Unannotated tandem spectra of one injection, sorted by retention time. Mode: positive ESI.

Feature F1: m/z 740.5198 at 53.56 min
Strong, >15% at m/z 95.085; 184.073; 203.179; 313.273; 599.501.
Weak, <15% at m/z 91.054; 93.069; 97.101; 105.069; 107.085; 109.101; 117.069; 119.085; 121.101; 123.116; 131.085; 133.101; 135.116; 147.116; 161.132; 171.116; 239.236; 269.225; 282.279; 311.257; 330.278; 367.282; 557.508.

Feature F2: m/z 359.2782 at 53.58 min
Strong, >15% at m/z 93.069; 105.114; 119.142; 121.047; 129.133; 131.051; 133.172; 135.128; 145.104; 149.184; 163.205; 173.172; 185.096; 197.252; 201.250; 205.202; 235.245; 247.095; 251.073; 267.294; 285.340; 289.204; 301.680; 303.174; 331.312.
Weak, <15% at m/z 171.192; 245.290; 313.355.

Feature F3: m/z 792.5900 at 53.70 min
Strong, >15% at m/z 184.060; 607.642; 650.719; 651.592.
Weak, <15% at m/z 605.621; 606.701; 649.649.

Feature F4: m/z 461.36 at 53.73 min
Strong, >15% at m/z 149.023.
Weak, <15% at m/z 167.033; 207.100.

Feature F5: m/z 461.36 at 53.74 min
Strong, >15% at m/z 85.120; 99.098; 141.150; 155.113; 289.089; 303.111; 307.152; 321.131; 443.362.
Weak, <15% at m/z 83.110; 148.993.

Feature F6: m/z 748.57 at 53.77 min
Strong, >15% at m/z 184.056; 185.069.
Weak, <15% at m/z 186.049; 388.290; 390.302; 624.553; 730.560.

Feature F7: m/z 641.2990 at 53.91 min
Strong, >15% at m/z 267.280; 340.050; 624.261.
Weak, <15% at m/z 622.940.

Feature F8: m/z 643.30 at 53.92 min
Strong, >15% at m/z 267.280; 626.234.
Weak, <15% at m/z 269.316; 340.067; 342.041.

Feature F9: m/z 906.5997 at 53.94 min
Strong, >15% at m/z 504.472; 624.429; 846.729; 847.765; 853.186; 888.772; 889.807.
Weak, <15% at m/z 227.137; 255.314; 309.266; 337.365; 362.320; 494.514; 544.528; 583.672; 591.809; 625.558; 631.692; 724.711; 730.428; 748.706; 761.838; 787.633; 831.791; 848.766; 862.830; 873.033; 874.793.

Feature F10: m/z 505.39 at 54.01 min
Strong, >15% at m/z 449.366; 487.470.
Weak, <15% at m/z 109.122; 123.165; 137.129; 165.093; 183.146; 221.238; 239.187; 253.231; 447.483; 459.664; 477.653; 488.336; 497.120.

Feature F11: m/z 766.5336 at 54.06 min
Strong, >15% at m/z 184.073; 339.288; 625.516.
Weak, <15% at m/z 91.054; 93.069; 95.085; 105.069; 109.101; 119.085; 121.101; 131.085; 133.101; 135.116; 203.179; 265.251; 330.278; 393.299.

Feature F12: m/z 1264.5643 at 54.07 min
Strong, >15% at m/z 557.691; 574.861; 619.872; 809.757; 1061.417; 1096.644; 1135.970; 1156.061; 1193.476; 1204.764; 1229.214; 1246.397.
Weak, <15% at m/z 309.180; 507.703; 532.780; 537.383; 567.202; 677.499; 719.017; 895.772; 898.718; 959.633; 970.811; 1206.455.

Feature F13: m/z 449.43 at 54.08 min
Strong, >15% at m/z 141.104; 225.179; 239.191; 253.220; 267.196; 281.261; 291.199; 295.254; 309.285; 323.305; 337.348; 351.411; 365.355; 379.347; 393.398; 403.428; 431.447.
Weak, <15% at m/z 137.129; 142.131; 151.135; 169.119; 183.221; 193.152; 197.140; 207.199; 211.154; 221.226; 290.162.

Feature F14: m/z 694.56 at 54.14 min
Strong, >15% at m/z 184.072; 185.076.
Weak, <15% at m/z 186.077; 694.558.

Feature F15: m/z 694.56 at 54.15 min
Strong, >15% at m/z 184.031; 185.006.
Weak, <15% at m/z 186.036.

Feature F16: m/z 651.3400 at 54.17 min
Strong, >15% at m/z 295.250; 321.973; 595.391; 634.149.
Weak, <15% at m/z 340.348; 632.722.

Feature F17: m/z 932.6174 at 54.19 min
Strong, >15% at m/z 308.285; 309.186; 428.217; 465.820; 547.383; 651.510; 819.847; 845.077; 869.956; 872.775; 873.661; 874.771; 877.761; 880.239; 897.752; 898.941; 914.945; 915.808.
Weak, <15% at m/z 283.290; 284.308; 312.294; 399.384; 445.210; 546.203; 571.865; 639.545; 655.688; 756.588.

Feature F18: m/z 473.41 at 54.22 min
Strong, >15% at m/z 134.972; 247.107; 248.169; 249.143; 359.398; 360.318; 361.255; 417.329.
Weak, <15% at m/z 89.008; 135.991; 136.999; 455.452.

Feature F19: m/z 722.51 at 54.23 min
Strong, >15% at m/z 184.073; 185.076.
Weak, <15% at m/z 186.077; 227.199; 228.203; 283.262; 284.265; 359.256.

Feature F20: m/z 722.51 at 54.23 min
Strong, >15% at m/z 184.031; 359.274; 364.263; 704.515.
Weak, <15% at m/z 185.030; 362.312.

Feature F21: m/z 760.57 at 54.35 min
Strong, >15% at m/z 184.033; 185.059.
Weak, <15% at m/z 186.028; 376.281.

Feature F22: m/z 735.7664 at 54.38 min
Strong, >15% at m/z 184.072; 368.387; 369.390.
Weak, <15% at m/z 185.076; 361.271; 387.287.

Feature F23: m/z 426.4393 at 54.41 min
Strong, >15% at m/z 149.038; 179.000; 180.981; 194.995; 197.011; 210.990; 238.785; 247.063; 261.077; 263.056; 265.071; 277.075; 279.088; 280.040; 296.334; 300.324; 358.268; 381.915; 396.414; 408.414.

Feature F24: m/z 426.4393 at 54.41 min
Strong, >15% at m/z 179.014; 180.957; 195.095; 247.138; 259.170; 261.100; 270.963; 277.151; 279.080; 296.361; 314.221; 324.371; 326.301; 329.131; 340.370; 345.086; 347.137; 352.416; 356.429; 370.445; 371.335; 380.316; 381.859; 384.408; 409.498.
Weak, <15% at m/z 263.125; 298.359; 385.679.

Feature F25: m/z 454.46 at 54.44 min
Strong, >15% at m/z 394.474; 419.461; 436.459; 437.473; 454.465.
Weak, <15% at m/z 123.089; 167.179; 398.338; 401.441.

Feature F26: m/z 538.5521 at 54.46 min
Strong, >15% at m/z 520.629; 521.501.

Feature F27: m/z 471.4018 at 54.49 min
Strong, >15% at m/z 134.997; 247.111; 359.250.
Weak, <15% at m/z 201.046.

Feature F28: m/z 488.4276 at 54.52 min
Strong, >15% at m/z 250.313; 362.300; 432.499; 470.575; 471.438.
Weak, <15% at m/z 159.169; 193.236; 222.048; 366.431; 443.422; 472.206.

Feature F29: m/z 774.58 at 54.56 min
Strong, >15% at m/z 184.071; 185.044.
Weak, <15% at m/z 186.064; 388.252; 414.293; 756.570.

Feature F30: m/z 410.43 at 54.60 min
Strong, >15% at m/z 340.400; 392.419.
Weak, <15% at m/z 296.337; 352.383; 368.382; 382.433; 393.354.

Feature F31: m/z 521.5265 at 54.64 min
Strong, >15% at m/z 123.123; 125.100; 137.120; 151.162; 165.162; 193.199; 485.529; 503.533.
Weak, <15% at m/z 109.099; 111.140; 153.123; 179.233; 191.206; 207.249; 233.236; 235.283; 359.389; 459.549; 475.553; 504.482.

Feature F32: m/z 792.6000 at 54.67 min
Strong, >15% at m/z 184.126; 607.640; 651.596.

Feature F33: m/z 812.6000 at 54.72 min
Strong, >15% at m/z 184.051; 185.068; 627.592.
Weak, <15% at m/z 186.135; 207.959; 605.680; 725.665; 753.628.

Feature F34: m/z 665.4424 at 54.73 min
Strong, >15% at m/z 309.277; 371.045.
Weak, <15% at m/z 184.072; 496.264; 497.275.

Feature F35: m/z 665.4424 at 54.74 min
Strong, >15% at m/z 309.295; 371.036; 609.409; 647.716; 648.523.
Weak, <15% at m/z 310.261; 607.381; 608.441; 630.377.

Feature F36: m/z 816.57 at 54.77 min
Strong, >15% at m/z 184.060; 631.620; 675.596.
Weak, <15% at m/z 630.857.

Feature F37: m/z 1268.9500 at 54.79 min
Strong, >15% at m/z 309.228.
Weak, <15% at m/z 335.267; 353.298; 441.372; 1252.078.

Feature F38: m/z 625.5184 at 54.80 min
Strong, >15% at m/z 91.053; 93.069; 95.085; 97.100; 105.069; 107.085; 109.101; 119.085; 121.101; 131.085; 133.101; 135.116; 147.116; 149.132; 203.179; 265.251; 339.288; 625.517.
Weak, <15% at m/z 97.064; 111.116; 117.069; 123.116; 145.101; 161.132; 163.147; 171.116; 247.241; 393.298.

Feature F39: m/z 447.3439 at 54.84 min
Strong, >15% at m/z 85.102; 99.118; 141.129; 289.059; 307.190.
Weak, <15% at m/z 149.036.

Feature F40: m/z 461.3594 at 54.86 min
Strong, >15% at m/z 85.100; 99.050; 141.085; 148.998; 155.139; 289.105; 303.106; 307.144; 321.192; 443.453.
Weak, <15% at m/z 83.117; 113.141; 167.015; 287.992; 405.356.

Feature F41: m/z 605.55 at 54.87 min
Strong, >15% at m/z 605.548.
Weak, <15% at m/z 93.069; 95.085; 97.101; 107.085; 109.101; 111.080; 111.116; 121.101; 123.116; 125.132; 135.116; 137.132; 139.111; 149.132; 151.148; 153.127; 163.147; 165.163; 177.163; 179.179; 247.241; 249.257; 265.252; 267.267; 549.307.

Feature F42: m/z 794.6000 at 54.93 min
Strong, >15% at m/z 184.061; 653.636; 735.582.
Weak, <15% at m/z 185.047; 611.597; 651.668; 652.666.

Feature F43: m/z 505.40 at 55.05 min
Strong, >15% at m/z 487.489.
Weak, <15% at m/z 123.146; 151.094; 193.177; 417.458; 449.478; 469.512; 486.650; 488.488.

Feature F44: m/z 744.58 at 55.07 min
Strong, >15% at m/z 184.056; 603.618.
Weak, <15% at m/z 601.654; 602.732.

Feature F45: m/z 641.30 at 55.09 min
Strong, >15% at m/z 267.224; 309.295; 339.981; 585.415; 624.064.
Weak, <15% at m/z 333.319; 334.352; 622.660.

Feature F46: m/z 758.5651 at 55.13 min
Strong, >15% at m/z 184.014; 698.525; 699.520.

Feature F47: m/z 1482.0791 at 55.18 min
Strong, >15% at m/z 716.624; 734.563; 735.579; 736.583; 746.550; 747.647; 748.593; 749.630; 761.721; 766.623; 1423.034.
Weak, <15% at m/z 750.669; 760.731; 762.613; 918.712; 919.746; 930.775; 931.632.

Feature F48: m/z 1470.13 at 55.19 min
Strong, >15% at m/z 734.739; 735.717; 736.660.
Weak, <15% at m/z 748.690; 749.693; 750.673; 918.801; 919.812; 1411.151.

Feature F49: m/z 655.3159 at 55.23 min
Strong, >15% at m/z 281.241; 339.946; 638.232.
Weak, <15% at m/z 341.310; 371.314; 599.554; 636.978.

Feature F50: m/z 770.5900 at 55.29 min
Strong, >15% at m/z 184.056; 185.044; 727.516.
Weak, <15% at m/z 186.045; 629.616.

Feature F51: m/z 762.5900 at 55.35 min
Strong, >15% at m/z 184.088; 185.057.
Weak, <15% at m/z 186.074.

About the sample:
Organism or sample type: Homo sapiens
MS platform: LTQ Orbitrap Velos
Run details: method: lipidomics, positive mode, HSS T3 column, LTQ Orbitrap Velos; time: 0 h; extract: MPLEx chloroform phase (lipids); material: primary human microvascular endothelial cells; treatment: mock infection
Study: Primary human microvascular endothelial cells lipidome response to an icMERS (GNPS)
